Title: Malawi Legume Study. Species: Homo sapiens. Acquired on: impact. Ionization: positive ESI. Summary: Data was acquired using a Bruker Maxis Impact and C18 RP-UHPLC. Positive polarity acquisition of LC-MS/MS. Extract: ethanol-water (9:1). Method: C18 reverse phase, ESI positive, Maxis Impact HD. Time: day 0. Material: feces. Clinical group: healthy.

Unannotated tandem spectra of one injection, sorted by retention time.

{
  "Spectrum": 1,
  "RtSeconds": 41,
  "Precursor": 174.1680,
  "mzs": [85.064,156.138,157.143,174.168],
  "intensities": [8,100,15,22]
}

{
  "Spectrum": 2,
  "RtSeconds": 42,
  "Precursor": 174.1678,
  "mzs": [85.067,89.106,114.090,156.138,157.142,174.168],
  "intensities": [4,6,5,100,12,28]
}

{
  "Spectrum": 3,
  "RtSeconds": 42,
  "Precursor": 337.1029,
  "mzs": [84.079,110.067,112.047,122.050,152.964,154.130,156.130,251.180,252.181,270.097,299.188,335.187,335.216,337.103],
  "intensities": [6,6,6,6,6,6,6,8,6,10,8,14,13,100]
}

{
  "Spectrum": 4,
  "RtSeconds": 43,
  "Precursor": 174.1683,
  "mzs": [85.065,114.091,156.138,157.142,174.168],
  "intensities": [4,4,100,6,19]
}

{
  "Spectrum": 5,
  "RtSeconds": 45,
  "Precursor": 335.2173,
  "mzs": [125.036,125.136,154.120,156.134,198.111,251.173,262.912,275.001,277.106,281.182,292.022,317.212,319.212,335.221],
  "intensities": [19,19,41,14,15,44,16,18,16,20,14,47,13,100]
}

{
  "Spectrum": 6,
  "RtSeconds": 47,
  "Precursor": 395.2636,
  "mzs": [100.074,111.043,134.944,141.104,163.090,209.127,221.998,265.070,283.123,303.188,329.178,353.037,392.134,393.225],
  "intensities": [9,8,9,9,11,100,11,12,13,16,9,12,9,14]
}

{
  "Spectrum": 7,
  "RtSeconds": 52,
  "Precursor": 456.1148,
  "mzs": [170.975,171.957,188.986,189.972,191.975,192.026,207.982,250.938,268.938,275.111,343.173,351.018,433.096,435.106],
  "intensities": [39,44,67,22,19,12,16,13,39,16,13,64,100,21]
}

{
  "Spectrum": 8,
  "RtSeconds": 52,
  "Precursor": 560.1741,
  "mzs": [83.085,122.094,191.966,202.051,202.085,202.240,203.053,220.059,244.141,301.152,351.013,381.115,387.107,512.075],
  "intensities": [6,18,4,100,3,3,12,23,5,4,4,16,6,7]
}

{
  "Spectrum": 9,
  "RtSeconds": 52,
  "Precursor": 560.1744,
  "mzs": [119.975,122.092,197.097,202.051,203.057,220.037,220.063,222.059,245.961,289.070,377.113,381.111,383.105,547.575],
  "intensities": [14,19,10,100,35,9,47,9,8,8,10,39,14,10]
}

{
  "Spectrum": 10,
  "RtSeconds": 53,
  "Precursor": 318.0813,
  "mzs": [149.064,154.031,158.093,172.039,173.986,272.048,290.057,293.028,294.022,295.065,297.058,311.038,313.072,314.075],
  "intensities": [17,15,17,18,13,100,24,19,14,43,13,44,46,13]
}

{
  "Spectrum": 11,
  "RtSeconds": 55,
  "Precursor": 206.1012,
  "mzs": [117.057,118.066,130.065,132.082,142.066,143.072,144.083,146.059,159.090,188.070,189.075],
  "intensities": [4,9,5,6,5,3,10,44,11,100,13]
}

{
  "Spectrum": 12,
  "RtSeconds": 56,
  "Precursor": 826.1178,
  "mzs": [188.071,205.100,206.106,207.948,351.933,540.012,596.616,602.971,619.895,622.034,623.037,631.089,647.081,768.663],
  "intensities": [54,53,17,12,10,19,11,10,9,100,37,10,9,10]
}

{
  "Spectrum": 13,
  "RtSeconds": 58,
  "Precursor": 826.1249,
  "mzs": [188.073,203.057,205.097,206.093,353.006,360.108,447.959,600.386,621.908,622.031,623.031,644.013,730.663,766.521],
  "intensities": [11,8,28,10,5,6,6,5,10,100,17,13,6,7]
}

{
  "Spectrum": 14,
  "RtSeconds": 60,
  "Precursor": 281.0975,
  "mzs": [84.027,97.062,104.050,111.077,130.086,136.061,150.063,151.066,162.042,182.990,214.981,241.049,248.136,281.098],
  "intensities": [11,10,11,10,12,100,12,20,43,11,10,16,10,34]
}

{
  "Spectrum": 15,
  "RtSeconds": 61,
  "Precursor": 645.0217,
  "mzs": [149.059,274.957,351.985,358.902,365.438,372.436,407.966,420.511,426.665,444.458,452.893,471.002,536.538,576.068],
  "intensities": [53,49,66,70,100,45,47,85,49,53,45,68,49,70]
}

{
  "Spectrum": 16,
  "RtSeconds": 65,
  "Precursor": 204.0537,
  "mzs": [91.051,115.057,118.063,127.006,130.082,132.075,143.075,144.081,146.059,159.089,162.017,163.025,187.076,188.070],
  "intensities": [6,11,5,6,5,5,10,11,33,10,5,7,6,100]
}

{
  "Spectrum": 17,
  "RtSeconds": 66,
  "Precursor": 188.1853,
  "mzs": [86.098,97.985,135.946,137.968,142.073,146.058,147.040,156.953,159.010,163.999,168.955,170.147,180.990,188.187],
  "intensities": [61,14,15,18,25,100,21,23,23,16,16,19,16,53]
}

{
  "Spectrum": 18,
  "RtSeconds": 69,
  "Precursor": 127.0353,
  "mzs": [84.961,102.969,104.976,127.038],
  "intensities": [45,10,6,100]
}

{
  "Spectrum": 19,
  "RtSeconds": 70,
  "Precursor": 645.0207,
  "mzs": [192.957,207.094,329.029,337.110,412.410,436.314,454.413,462.975,495.437,498.835,501.703,516.620,518.471,593.015],
  "intensities": [64,69,72,67,82,59,74,59,92,100,59,62,85,59]
}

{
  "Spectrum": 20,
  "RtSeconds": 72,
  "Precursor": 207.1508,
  "mzs": [120.083,123.118,134.076,177.046,179.021,184.970,188.060,189.085,189.114,190.122,191.123,204.058,205.005,207.149],
  "intensities": [2,3,2,2,3,2,3,4,2,55,3,3,4,100]
}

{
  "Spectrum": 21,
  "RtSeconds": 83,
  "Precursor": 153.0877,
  "mzs": [107.049,108.054,111.083,116.004,118.963,122.974,125.059,127.035,130.015,131.027,137.055,141.978,153.087],
  "intensities": [100,20,6,6,6,9,5,10,9,10,8,7,34]
}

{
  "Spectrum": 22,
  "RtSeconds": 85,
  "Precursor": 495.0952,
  "mzs": [165.017,204.963,209.015,245.033,263.048,343.041,361.006,361.055,361.428,362.061,363.063,376.928,384.073,493.077],
  "intensities": [6,7,12,37,12,11,7,100,7,19,8,7,11,8]
}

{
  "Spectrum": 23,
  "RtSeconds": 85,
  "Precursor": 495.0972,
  "mzs": [191.186,201.045,209.014,227.024,230.138,245.031,246.033,265.033,281.979,343.043,344.043,361.063,362.067,395.114],
  "intensities": [5,9,15,13,6,28,8,5,5,5,7,100,15,5]
}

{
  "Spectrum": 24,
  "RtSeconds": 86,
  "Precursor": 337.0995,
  "mzs": [110.073,149.060,150.092,172.062,206.116,207.124,218.018,254.050,262.012,262.782,311.054,319.197,327.076,337.104],
  "intensities": [4,4,4,4,17,9,4,4,6,5,6,4,4,100]
}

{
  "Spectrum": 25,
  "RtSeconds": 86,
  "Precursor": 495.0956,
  "mzs": [147.015,183.032,219.056,227.026,245.034,263.031,306.748,344.002,357.145,361.058,362.058,366.085,385.186,386.039],
  "intensities": [14,10,9,14,71,9,8,8,9,100,15,9,7,7]
}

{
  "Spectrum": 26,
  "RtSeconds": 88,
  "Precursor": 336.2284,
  "mzs": [85.029,116.029,147.011,185.127,192.025,206.082,206.118,237.027,245.040,254.987,263.047,302.113,311.058,336.230],
  "intensities": [7,6,7,6,7,9,55,6,6,7,7,6,13,100]
}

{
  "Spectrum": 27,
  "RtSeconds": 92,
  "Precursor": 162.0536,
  "mzs": [78.038,87.047,116.050,117.051,134.055,138.984,139.981,144.044,149.012,152.036,153.020,162.055],
  "intensities": [8,11,6,10,14,9,6,19,12,10,11,100]
}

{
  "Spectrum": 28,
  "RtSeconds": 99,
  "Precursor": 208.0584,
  "mzs": [134.060,149.060,162.055,163.058,181.043,190.049,191.061,204.949],
  "intensities": [8,4,100,16,3,36,6,3]
}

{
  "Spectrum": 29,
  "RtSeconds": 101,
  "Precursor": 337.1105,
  "mzs": [104.054,113.020,130.063,132.042,133.020,160.153,181.044,182.999,190.966,206.120,219.029,253.062,312.984,337.106],
  "intensities": [5,5,3,4,4,6,6,5,4,6,5,3,3,100]
}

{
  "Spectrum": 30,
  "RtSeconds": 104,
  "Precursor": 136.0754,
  "mzs": [105.030,107.049,133.982,136.073],
  "intensities": [22,7,5,100]
}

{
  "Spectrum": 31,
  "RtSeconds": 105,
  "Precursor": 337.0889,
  "mzs": [105.056,136.932,162.081,163.028,173.096,173.981,176.128,206.118,237.059,269.089,274.958,313.218,314.013,334.853],
  "intensities": [43,53,50,43,44,50,37,100,37,56,40,44,35,49]
}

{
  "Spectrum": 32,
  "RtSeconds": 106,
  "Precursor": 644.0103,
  "mzs": [211.977,300.156,349.027,395.178,395.208,421.911,475.956,476.181,529.496,592.305,602.005,632.410,641.574,644.014],
  "intensities": [5,6,5,7,9,8,7,6,8,9,10,6,6,100]
}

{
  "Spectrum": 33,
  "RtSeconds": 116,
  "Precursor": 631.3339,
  "mzs": [159.114,187.109,201.126,204.085,245.112,246.115,286.177,346.160,347.164,387.225,388.223,536.116,629.063,631.326],
  "intensities": [25,17,24,9,100,23,21,16,10,53,9,9,10,71]
}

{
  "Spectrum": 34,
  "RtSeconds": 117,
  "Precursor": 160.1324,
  "mzs": [86.074,86.096,87.099,97.968,100.942,113.064,128.952,142.946,160.135],
  "intensities": [7,100,11,11,8,8,8,5,57]
}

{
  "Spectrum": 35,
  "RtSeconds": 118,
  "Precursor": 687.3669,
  "mzs": [131.082,159.075,187.105,197.128,215.139,272.156,280.704,297.159,315.167,355.171,373.203,501.273,502.265,687.368],
  "intensities": [11,15,16,8,9,27,10,12,21,9,14,52,17,100]
}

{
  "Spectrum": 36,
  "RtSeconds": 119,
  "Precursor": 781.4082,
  "mzs": [169.093,187.106,199.110,296.147,355.196,356.210,367.199,385.204,487.753,543.206,586.137,622.018,656.133,781.407],
  "intensities": [14,58,24,12,13,12,14,21,12,16,12,16,12,100]
}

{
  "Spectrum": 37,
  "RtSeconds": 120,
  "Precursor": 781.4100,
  "mzs": [171.111,182.103,187.107,199.103,229.117,230.124,355.199,367.200,368.192,397.205,553.293,577.300,622.032,781.405],
  "intensities": [12,7,27,7,11,6,27,11,6,6,16,9,6,100]
}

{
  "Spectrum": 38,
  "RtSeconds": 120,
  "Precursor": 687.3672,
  "mzs": [75.044,159.079,187.104,272.156,325.191,347.015,355.200,398.250,469.005,483.267,495.403,496.046,501.271,687.365],
  "intensities": [11,17,20,11,14,14,12,18,12,15,11,12,25,100]
}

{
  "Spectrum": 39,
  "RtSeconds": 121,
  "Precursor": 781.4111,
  "mzs": [171.116,181.098,187.106,199.107,204.095,355.198,367.198,524.275,553.303,554.303,578.306,595.322,695.680,781.408],
  "intensities": [11,17,37,14,5,32,18,5,24,7,8,6,5,100]
}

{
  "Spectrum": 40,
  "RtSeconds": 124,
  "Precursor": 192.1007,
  "mzs": [81.942,107.048,119.084,125.962,133.082,136.932,139.970,149.088,150.094,167.971,168.039,174.091,177.045,192.100],
  "intensities": [7,8,9,6,7,10,8,7,7,5,5,10,9,100]
}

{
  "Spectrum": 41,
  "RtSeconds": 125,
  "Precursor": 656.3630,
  "mzs": [178.052,244.131,277.955,281.151,288.154,303.144,367.069,385.205,386.213,429.199,466.259,612.529,654.321,656.356],
  "intensities": [10,14,10,10,29,10,11,100,23,11,10,11,12,93]
}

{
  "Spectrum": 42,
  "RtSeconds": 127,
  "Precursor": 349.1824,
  "mzs": [83.088,85.030,88.039,136.075,248.886,259.218,263.132,270.117,278.101,301.099,310.724,331.026,347.143,349.181],
  "intensities": [9,9,14,12,9,9,14,12,9,9,11,9,9,100]
}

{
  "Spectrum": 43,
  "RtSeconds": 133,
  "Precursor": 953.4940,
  "mzs": [181.095,187.109,201.122,254.150,355.198,367.200,553.314,554.293,599.308,722.113,767.395,798.015,833.406,953.499],
  "intensities": [9,67,11,32,55,12,14,12,12,11,11,11,11,100]
}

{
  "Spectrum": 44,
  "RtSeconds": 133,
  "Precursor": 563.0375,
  "mzs": [126.057,156.011,267.042,271.037,289.935,293.013,294.011,295.006,311.028,363.000,452.285,507.586,512.175,554.758],
  "intensities": [4,7,4,7,4,100,13,23,17,4,4,4,4,4]
}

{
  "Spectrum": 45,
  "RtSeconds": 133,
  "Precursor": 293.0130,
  "mzs": [129.100,172.052,186.087,187.025,192.017,206.122,214.048,215.017,251.157,261.089,269.179,285.161,286.024,293.017],
  "intensities": [7,5,5,7,6,5,5,7,6,7,5,5,5,100]
}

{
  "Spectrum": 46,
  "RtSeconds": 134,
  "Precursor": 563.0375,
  "mzs": [271.030,293.012,294.015,295.015,311.023,344.995,363.019,560.297],
  "intensities": [3,100,18,11,7,4,4,3]
}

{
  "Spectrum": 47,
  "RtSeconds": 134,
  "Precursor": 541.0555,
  "mzs": [116.025,156.012,157.017,158.005,269.132,271.031,272.035,293.013,388.025,407.668,429.053,432.749,491.758,539.167],
  "intensities": [5,47,6,5,4,100,12,4,5,4,4,4,4,5]
}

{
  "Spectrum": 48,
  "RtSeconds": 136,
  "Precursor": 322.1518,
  "mzs": [86.091,103.022,114.056,120.047,132.048,149.077,159.056,175.049,177.109,181.097,191.085,192.087,201.068,303.137],
  "intensities": [6,8,16,8,7,14,14,6,6,6,100,8,8,42]
}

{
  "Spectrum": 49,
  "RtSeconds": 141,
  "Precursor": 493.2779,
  "mzs": [90.090,120.086,136.075,155.120,173.126,214.194,217.113,263.143,265.080,324.996,449.254,472.696,490.941,493.284],
  "intensities": [8,9,17,10,11,12,12,8,19,10,9,10,10,100]
}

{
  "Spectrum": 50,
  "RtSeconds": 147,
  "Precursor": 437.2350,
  "mzs": [161.085,164.073,181.095,189.091,190.097,213.052,217.094,277.859,284.100,329.681,346.676,368.006,429.897,437.241],
  "intensities": [7,7,7,10,8,12,8,9,7,9,8,8,8,100]
}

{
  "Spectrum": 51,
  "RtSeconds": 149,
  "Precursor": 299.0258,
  "mzs": [86.097,93.050,120.044,122.060,124.073,140.072,149.051,177.103,184.007,229.097,252.180,269.145,291.174,299.030],
  "intensities": [22,11,14,10,11,10,12,13,52,11,10,11,13,100]
}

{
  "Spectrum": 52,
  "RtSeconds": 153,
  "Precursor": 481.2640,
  "mzs": [166.090,186.086,187.083,266.101,270.164,275.132,284.108,367.057,368.160,381.201,402.131,404.269,447.657,481.261],
  "intensities": [10,13,8,7,8,10,7,8,8,9,11,8,9,100]
}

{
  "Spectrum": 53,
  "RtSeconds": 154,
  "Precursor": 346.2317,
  "mzs": [86.098,120.077,121.099,187.143,188.145,199.178,215.138,233.147,234.154,300.943,328.223,329.037,338.196,346.234],
  "intensities": [69,10,10,30,12,9,100,53,14,12,13,10,10,46]
}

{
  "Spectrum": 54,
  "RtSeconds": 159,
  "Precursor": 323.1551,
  "mzs": [97.055,124.077,136.075,137.082,164.072,179.909,180.096,182.055,182.081,183.090,202.024,205.014,237.096,241.031],
  "intensities": [9,46,19,9,39,10,10,10,100,21,10,12,9,9]
}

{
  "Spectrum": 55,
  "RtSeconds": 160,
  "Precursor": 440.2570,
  "mzs": [102.057,116.070,147.043,206.115,216.145,223.137,277.191,294.215,295.219,297.128,301.141,391.197,423.227,440.259],
  "intensities": [8,12,65,31,9,9,13,33,19,12,8,9,12,100]
}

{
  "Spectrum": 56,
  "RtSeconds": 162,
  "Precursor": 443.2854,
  "mzs": [84.083,86.098,159.908,171.116,199.107,215.136,233.151,257.102,330.196,375.075,397.299,435.465,441.178,443.285],
  "intensities": [11,18,12,19,15,14,15,11,20,12,11,11,14,100]
}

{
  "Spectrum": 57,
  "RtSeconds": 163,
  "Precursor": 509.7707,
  "mzs": [86.097,169.130,185.094,187.078,187.108,189.090,216.087,231.118,247.151,328.220,332.934,351.673,423.050,427.669],
  "intensities": [21,10,8,16,100,10,9,12,9,11,9,9,9,10]
}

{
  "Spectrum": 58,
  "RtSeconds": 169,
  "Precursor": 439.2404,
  "mzs": [119.048,120.051,147.043,148.047,204.100,221.127,274.188,275.181,292.104,292.203,293.206,421.212,429.752,439.241],
  "intensities": [9,8,100,8,57,24,8,12,6,46,10,10,9,48]
}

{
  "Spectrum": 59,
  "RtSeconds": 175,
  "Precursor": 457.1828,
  "mzs": [85.031,86.096,136.076,228.076,261.034,314.081,315.086,315.147,328.201,332.098,332.130,333.104,333.901,443.260],
  "intensities": [12,12,15,12,10,13,10,12,10,100,17,14,12,11]
}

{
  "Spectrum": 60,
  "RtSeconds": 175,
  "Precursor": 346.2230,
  "mzs": [85.027,129.100,132.097,139.113,180.104,187.118,232.171,245.108,248.039,281.135,284.191,287.148,338.206,346.225],
  "intensities": [8,8,6,14,12,8,7,9,8,7,7,8,8,100]
}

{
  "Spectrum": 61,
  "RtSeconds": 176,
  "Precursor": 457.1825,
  "mzs": [116.068,164.070,200.082,228.079,314.084,315.095,332.098,333.099,342.210,454.223,457.186],
  "intensities": [3,18,3,7,13,4,100,20,4,3,6]
}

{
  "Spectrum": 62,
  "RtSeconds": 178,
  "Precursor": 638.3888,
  "mzs": [183.151,186.127,211.145,213.124,214.119,215.139,328.148,424.255,425.273,426.282,448.097,472.240,635.820,638.392],
  "intensities": [25,32,21,17,33,99,15,15,52,40,16,13,15,100]
}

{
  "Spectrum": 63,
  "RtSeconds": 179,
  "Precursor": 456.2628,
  "mzs": [136.082,153.978,154.098,159.090,180.100,247.111,303.170,304.167,332.099,338.164,361.201,363.202,390.187,426.667],
  "intensities": [11,11,100,14,19,12,11,10,36,12,11,11,15,11]
}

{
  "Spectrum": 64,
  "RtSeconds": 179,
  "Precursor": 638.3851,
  "mzs": [141.098,183.149,186.129,211.145,214.119,215.138,216.127,307.094,311.169,424.256,425.272,426.269,456.904,638.392],
  "intensities": [8,22,31,15,33,97,15,8,17,16,69,20,9,100]
}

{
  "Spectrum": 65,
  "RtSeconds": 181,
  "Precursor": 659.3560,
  "mzs": [129.101,147.076,157.062,175.074,181.092,185.092,226.155,228.097,229.156,246.115,333.144,493.293,512.276,659.359],
  "intensities": [8,8,7,7,6,6,9,7,28,7,14,12,7,100]
}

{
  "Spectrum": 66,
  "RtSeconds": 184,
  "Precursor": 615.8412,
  "mzs": [131.079,159.076,226.154,229.155,243.946,267.950,376.221,493.284,493.805,501.766,536.808,537.308,541.286,615.843],
  "intensities": [14,43,36,100,14,13,13,22,14,13,21,12,12,100]
}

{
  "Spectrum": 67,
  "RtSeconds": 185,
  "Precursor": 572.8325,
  "mzs": [215.137,226.155,229.153,238.119,336.993,444.200,446.213,450.202,493.292,493.786,536.776,554.271,563.303,572.839],
  "intensities": [20,14,100,15,16,17,19,18,75,41,21,16,15,36]
}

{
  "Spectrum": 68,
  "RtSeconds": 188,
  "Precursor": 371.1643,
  "mzs": [130.120,144.106,203.092,241.094,246.022,247.105,255.007,305.141,336.944,348.011,353.156,356.698,359.014,371.160],
  "intensities": [6,6,7,6,6,6,7,8,7,6,9,6,8,100]
}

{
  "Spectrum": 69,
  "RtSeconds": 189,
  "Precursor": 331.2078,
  "mzs": [118.992,149.099,216.083,235.101,253.195,264.051,264.093,265.078,271.159,280.163,312.046,312.184,320.169,331.210],
  "intensities": [5,5,7,5,7,7,7,7,10,6,5,6,7,100]
}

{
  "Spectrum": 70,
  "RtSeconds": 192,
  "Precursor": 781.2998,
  "mzs": [120.078,138.063,221.131,302.159,440.192,444.255,577.212,591.163,618.214,634.230,763.299,764.286,765.318,781.296],
  "intensities": [23,12,9,10,13,14,9,10,11,13,13,12,12,100]
}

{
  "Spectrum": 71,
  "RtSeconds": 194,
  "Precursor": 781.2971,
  "mzs": [120.082,177.105,222.096,269.093,329.092,449.191,533.185,578.229,634.229,694.249,736.288,763.299,764.275,781.302],
  "intensities": [21,9,10,10,20,10,11,9,23,10,10,16,27,100]
}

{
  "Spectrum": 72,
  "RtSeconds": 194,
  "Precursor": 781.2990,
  "mzs": [120.081,180.103,329.095,430.143,538.269,589.201,590.184,618.201,666.274,719.263,739.293,764.289,779.389,781.298],
  "intensities": [9,4,4,4,4,4,4,4,5,4,4,14,5,100]
}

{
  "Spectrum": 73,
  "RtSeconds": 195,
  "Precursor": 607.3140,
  "mzs": [111.044,169.098,214.088,261.093,343.166,345.172,372.095,385.389,402.250,404.188,441.199,464.215,605.142,607.316],
  "intensities": [9,8,8,8,100,12,9,9,8,9,8,16,11,52]
}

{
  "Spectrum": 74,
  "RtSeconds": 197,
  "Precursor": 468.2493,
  "mzs": [98.061,211.118,212.133,269.128,285.160,286.169,341.095,343.165,344.175,345.178,346.185,413.297,466.236,468.248],
  "intensities": [7,7,7,6,25,10,7,16,100,20,9,9,10,57]
}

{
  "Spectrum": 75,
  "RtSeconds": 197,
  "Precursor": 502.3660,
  "mzs": [112.083,145.103,173.094,180.101,332.085,440.519,448.339,466.346,467.340,476.196,484.354,485.350,500.295,502.364],
  "intensities": [14,20,11,15,10,10,22,39,11,14,16,15,14,100]
}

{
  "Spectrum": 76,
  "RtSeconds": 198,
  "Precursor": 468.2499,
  "mzs": [211.121,212.130,269.128,270.135,271.145,285.161,286.168,343.162,344.174,345.169,465.183,465.244,466.232,468.249],
  "intensities": [12,13,10,8,17,35,10,16,100,18,15,9,17,95]
}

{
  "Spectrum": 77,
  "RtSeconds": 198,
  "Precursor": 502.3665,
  "mzs": [95.063,152.064,219.061,255.213,341.658,441.704,448.334,449.337,466.338,467.349,484.317,484.355,500.258,502.369],
  "intensities": [9,9,9,9,8,10,8,12,8,13,10,19,10,100]
}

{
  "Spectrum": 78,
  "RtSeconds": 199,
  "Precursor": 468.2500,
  "mzs": [150.055,180.102,211.127,225.137,269.124,271.144,285.160,286.164,343.165,344.173,345.175,465.204,466.250,468.250],
  "intensities": [7,7,16,10,10,9,70,8,24,100,21,7,7,58]
}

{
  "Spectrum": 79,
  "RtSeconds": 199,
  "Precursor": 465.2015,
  "mzs": [197.106,211.124,212.130,225.139,258.119,271.141,285.155,301.149,308.115,343.165,344.172,345.177,462.189,465.201],
  "intensities": [8,16,7,7,6,8,38,8,8,27,100,12,6,14]
}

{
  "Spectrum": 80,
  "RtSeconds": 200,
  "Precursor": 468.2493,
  "mzs": [211.123,225.138,226.144,269.131,270.136,271.137,285.159,286.163,343.163,344.172,345.176,459.250,466.229,468.249],
  "intensities": [7,7,5,6,8,4,28,4,16,84,19,5,7,100]
}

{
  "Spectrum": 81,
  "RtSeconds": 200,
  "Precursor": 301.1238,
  "mzs": [124.077,138.093,160.173,161.053,163.090,171.001,180.029,180.101,206.206,252.902,255.112,272.001,285.124,289.075],
  "intensities": [21,9,10,9,14,13,14,100,10,12,25,10,11,11]
}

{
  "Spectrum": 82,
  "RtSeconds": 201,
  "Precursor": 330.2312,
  "mzs": [86.073,86.097,109.102,111.081,132.996,149.063,153.089,158.993,171.112,231.981,310.203,311.146,328.212,330.228],
  "intensities": [11,16,12,11,13,14,11,12,16,11,12,17,12,100]
}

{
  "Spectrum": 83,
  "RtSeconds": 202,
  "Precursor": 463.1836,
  "mzs": [150.067,180.109,181.019,224.133,229.142,269.158,270.136,285.160,299.110,344.174,354.166,381.186,422.318,463.186],
  "intensities": [7,12,9,7,9,13,13,23,7,28,7,9,8,100]
}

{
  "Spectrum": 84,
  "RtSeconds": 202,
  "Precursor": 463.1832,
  "mzs": [180.098,211.124,222.126,225.139,263.141,283.021,285.163,303.167,308.112,341.069,344.169,384.289,461.475,463.186],
  "intensities": [6,6,4,4,4,4,7,8,5,6,11,4,4,100]
}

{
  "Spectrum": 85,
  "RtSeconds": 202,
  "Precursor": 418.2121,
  "mzs": [180.106,181.102,191.974,207.132,234.111,235.127,249.138,279.117,294.136,295.141,303.169,372.128,416.209,418.216],
  "intensities": [16,8,7,8,10,12,19,9,100,25,9,7,8,73]
}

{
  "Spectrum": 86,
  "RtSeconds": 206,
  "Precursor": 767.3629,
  "mzs": [96.002,229.153,259.087,263.048,310.133,343.169,356.016,444.200,448.003,519.196,520.201,529.172,587.491,765.329],
  "intensities": [8,9,9,12,8,22,12,11,8,100,15,8,10,20]
}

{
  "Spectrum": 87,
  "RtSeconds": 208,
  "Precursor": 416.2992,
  "mzs": [107.081,120.085,123.117,130.072,249.139,264.016,293.131,294.136,295.143,305.940,325.247,344.978,376.146,416.305],
  "intensities": [5,10,8,5,10,4,6,100,16,6,5,5,5,25]
}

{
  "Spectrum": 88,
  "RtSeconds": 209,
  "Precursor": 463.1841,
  "mzs": [89.026,95.083,201.133,219.080,300.149,303.180,315.183,407.310,419.767,438.818,439.842,448.158,461.277,463.186],
  "intensities": [4,4,5,4,5,7,4,5,4,4,7,5,7,100]
}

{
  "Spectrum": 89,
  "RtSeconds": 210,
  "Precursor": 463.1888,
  "mzs": [138.066,246.107,254.141,301.153,303.165,333.175,344.150,357.234,362.049,381.981,408.855,441.177,460.256,463.184],
  "intensities": [6,7,6,9,18,8,6,10,7,10,7,6,6,100]
}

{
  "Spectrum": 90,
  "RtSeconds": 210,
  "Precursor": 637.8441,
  "mzs": [186.089,229.154,230.160,333.157,345.154,355.155,457.982,466.232,515.238,545.305,583.305,634.286,634.340,635.296],
  "intensities": [13,100,15,15,15,16,14,12,13,12,41,14,12,14]
}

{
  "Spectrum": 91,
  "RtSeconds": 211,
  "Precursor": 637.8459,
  "mzs": [120.080,186.088,213.161,229.154,230.157,231.158,291.178,355.168,358.202,398.250,502.234,583.310,584.316,634.279],
  "intensities": [12,8,7,100,8,9,7,13,10,11,7,22,10,7]
}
